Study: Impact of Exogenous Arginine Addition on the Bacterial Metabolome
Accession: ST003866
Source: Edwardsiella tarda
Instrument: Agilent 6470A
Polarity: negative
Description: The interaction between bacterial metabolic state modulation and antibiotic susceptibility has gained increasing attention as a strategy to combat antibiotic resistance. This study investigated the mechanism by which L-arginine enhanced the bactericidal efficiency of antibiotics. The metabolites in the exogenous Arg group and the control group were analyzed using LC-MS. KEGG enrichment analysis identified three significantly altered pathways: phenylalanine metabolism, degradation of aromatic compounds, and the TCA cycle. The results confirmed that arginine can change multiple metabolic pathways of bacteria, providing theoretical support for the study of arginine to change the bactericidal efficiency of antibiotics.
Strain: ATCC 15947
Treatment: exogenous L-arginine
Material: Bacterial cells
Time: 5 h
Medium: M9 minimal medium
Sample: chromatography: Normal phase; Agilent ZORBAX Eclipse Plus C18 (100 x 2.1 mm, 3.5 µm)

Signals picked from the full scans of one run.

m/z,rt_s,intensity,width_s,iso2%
242.9429,531,3.3e6,14,-
535.2787,531,2.6e6,6,-
585.3307,531,2.1e6,5,-
522.2829,531,2.0e6,5,-
421.2246,531,1.7e6,5,-
449.1913,531,1.3e6,6,-
622.3123,531,5.7e5,4,-
114.9886,531,4.9e5,15,-
158.9774,532,2.0e6,14,-
478.1132,532,9.6e5,2,-
484.4350,532,8.9e5,5,-
362.9411,532,5.9e5,14,-
113.9876,532,1.3e6,15,-
568.2884,532,1.2e6,8,-
450.2799,532,8.8e5,2,-
310.9307,533,1.7e6,16,-
564.2939,533,1.6e6,7,-
378.9181,533,1.6e6,16,-
306.9189,533,5.6e5,16,-
157.0106,533,4.6e5,15,-
558.2817,534,1.0e6,6,-
112.9620,534,5.9e5,11,-
298.9424,534,4.6e5,31,-
561.2947,534,1.4e6,8,-
694.3191,534,1.3e6,6,-
509.2520,534,1.2e6,6,-
317.9510,534,5.7e5,15,-
595.3043,534,5.3e5,6,-
395.2674,535,2.7e6,4,-
395.1636,535,1.0e6,2,-
392.8771,535,9.1e5,3,-
397.5850,535,8.8e5,3,-
178.9622,535,8.6e5,15,-
521.2713,535,8.0e5,6,-
519.2337,535,5.8e5,6,-
173.9252,535,5.8e5,15,-
419.2209,535,4.6e5,8,-
514.8914,535,7.6e5,16,-
249.9634,535,5.8e5,15,-
431.2192,535,4.6e5,3,-
144.9222,536,3.0e6,16,-
813.4319,536,1.4e6,5,-
593.1649,536,1.0e6,6,-
480.1962,536,9.7e5,7,-
517.3051,536,8.9e5,4,-
241.2167,536,7.2e5,4,-
577.1885,536,5.1e5,6,-
596.3208,536,3.8e6,4,34
397.5789,536,3.7e6,2,-
599.1826,536,3.7e6,6,7
392.8835,536,3.6e6,2,-
633.2006,536,3.2e6,8,11
791.4495,536,2.8e6,4,13
475.2070,536,2.5e6,6,-
506.2486,536,2.4e6,4,-
185.0210,536,2.1e6,6,-
803.4489,536,2.0e6,4,-
667.1709,536,1.4e6,6,-
115.9221,536,1.0e6,3,-
594.3049,536,1.0e6,6,-
130.9460,536,8.1e5,4,-
525.1775,536,8.1e5,5,-
393.8750,536,7.9e5,6,-
602.2718,536,7.8e5,6,-
167.0103,536,7.7e5,6,-
116.9296,536,6.9e5,4,-
579.3060,536,6.5e5,6,-
115.8018,536,5.8e5,6,-
735.1586,536,5.3e5,5,-
846.4917,536,5.0e5,5,-
112.9879,536,4.9e5,10,-
101.8048,537,9.3e5,5,-
656.8852,537,8.4e5,17,-
592.3251,537,7.4e5,4,-
834.4909,537,5.5e5,3,-
543.1945,537,5.4e5,5,-
453.1797,538,9.4e5,5,-
423.2147,538,7.1e5,7,-
881.4176,538,4.6e5,4,-
609.3167,538,4.5e5,4,-
129.9745,538,2.0e6,16,-
341.0040,538,5.0e5,18,-
410.2284,538,4.8e5,5,-
395.3567,538,2.4e6,2,-
127.0136,538,1.6e6,34,-
198.9307,538,1.5e6,15,-
227.1395,538,7.4e5,4,-
442.2569,538,5.4e5,5,-
505.2809,538,5.4e5,8,-
407.0713,538,4.9e5,6,-
536.2985,539,3.1e6,5,-
521.2985,539,1.6e6,6,-
102.9555,539,7.1e5,15,-
385.9389,539,4.8e5,14,-
116.0693,539,3.9e6,3,-
395.1644,539,4.7e5,3,-
117.9273,540,3.9e6,5,-
614.3305,540,2.0e6,6,-
155.0338,540,5.0e5,120,-
347.2432,540,5.0e5,2,-
441.2523,541,2.5e6,8,-
605.2846,541,2.4e6,9,-
464.4764,541,1.5e6,3,-
623.2952,541,1.3e6,15,-
126.0295,541,9.8e5,36,-
106.9176,541,4.9e5,4,-
668.2400,541,3.7e6,4,-
882.4881,541,1.5e6,3,-
736.2276,541,1.4e6,9,-
662.2251,541,9.2e5,3,-
524.2355,541,7.2e5,3,-
804.2157,541,6.6e5,4,-
115.9419,541,6.6e5,3,-
133.0664,541,6.1e5,8,-
115.9236,541,5.7e5,5,-
476.2774,541,2.7e6,8,-
594.2364,541,8.3e5,7,-
291.0068,541,5.4e5,19,-
618.2111,542,8.9e5,4,-
522.2344,542,1.7e6,8,-
461.3184,542,1.5e6,3,-
224.8083,542,1.1e6,10,-
547.2883,542,8.7e5,6,-
550.2595,542,7.2e5,2,-
134.8934,543,1.4e6,5,-
915.5513,543,6.2e5,3,-
116.3229,543,4.0e6,4,-
562.2065,543,1.7e6,4,-
576.2582,543,8.4e5,5,-
103.2856,543,3.6e6,4,-
103.3971,543,1.5e6,4,-
1416.8344,543,1.4e6,4,-
552.2937,543,1.4e6,22,-
116.5706,543,1.3e6,6,-
232.3911,543,1.1e6,4,-
1397.8561,543,7.7e5,4,-
232.3976,543,7.1e5,3,-
268.5450,543,7.1e5,4,-
130.9706,543,7.0e5,6,-
265.9310,543,6.8e5,6,-
538.3161,544,2.2e6,4,-
506.2859,544,1.0e6,5,-
140.0105,544,6.1e5,6,-
529.3013,544,2.0e6,6,-
196.0371,544,1.7e6,4,-
134.0459,544,5.3e5,10,-
485.2767,544,2.6e6,4,-
1396.8536,544,2.2e6,4,-
463.6171,544,1.6e6,2,-
622.3079,544,1.6e6,4,-
560.3075,544,7.4e5,2,-
232.6426,544,6.4e5,4,-
116.5734,544,5.6e5,5,-
943.5804,545,2.4e6,3,-
462.2913,545,2.1e6,4,-
464.9321,545,1.6e6,3,-
590.2743,545,1.5e6,8,-
495.1447,545,1.4e6,10,-
224.8033,545,1.3e6,7,-
118.1646,545,1.2e6,4,-
629.3406,545,1.2e6,4,-
395.2331,545,3.7e6,4,-
132.9412,545,1.8e6,58,-
1019.5363,545,1.5e6,6,-
130.9277,545,9.7e5,36,-
469.2572,546,2.0e6,5,-
120.5649,546,1.9e6,6,-
484.4284,546,1.4e6,5,-
1091.6201,546,1.1e6,5,-
120.3184,546,1.1e6,5,-
116.3243,546,1.1e6,4,-
520.3032,546,1.0e6,3,-
116.0764,546,9.1e5,4,-
968.5253,546,9.0e5,3,-
115.9425,546,7.1e5,8,-
156.5865,546,5.9e5,4,-
116.9504,546,5.4e5,8,-
872.5070,546,2.4e6,7,-
120.3169,546,2.4e6,5,-
156.5828,546,8.4e5,6,-
120.5676,546,6.8e5,6,-
106.9176,546,5.5e5,4,-
395.2454,547,3.1e6,3,-
882.4885,547,1.3e6,4,-
595.2990,547,8.1e5,3,-
573.3304,547,5.6e5,3,-
694.3192,548,1.7e6,3,-
558.2819,548,1.2e6,4,-
617.2317,548,8.8e5,3,-
877.4871,548,5.6e5,4,-
410.2278,548,4.5e5,4,-
583.3514,548,3.6e6,4,-
531.1955,548,3.5e6,5,-
158.9774,548,1.1e6,7,-
102.9555,548,5.8e5,6,-
439.2468,548,4.6e5,5,-
152.9946,549,2.6e6,8,-
791.4493,549,2.3e6,5,-
599.1821,549,1.7e6,5,-
396.2387,549,1.6e6,5,-
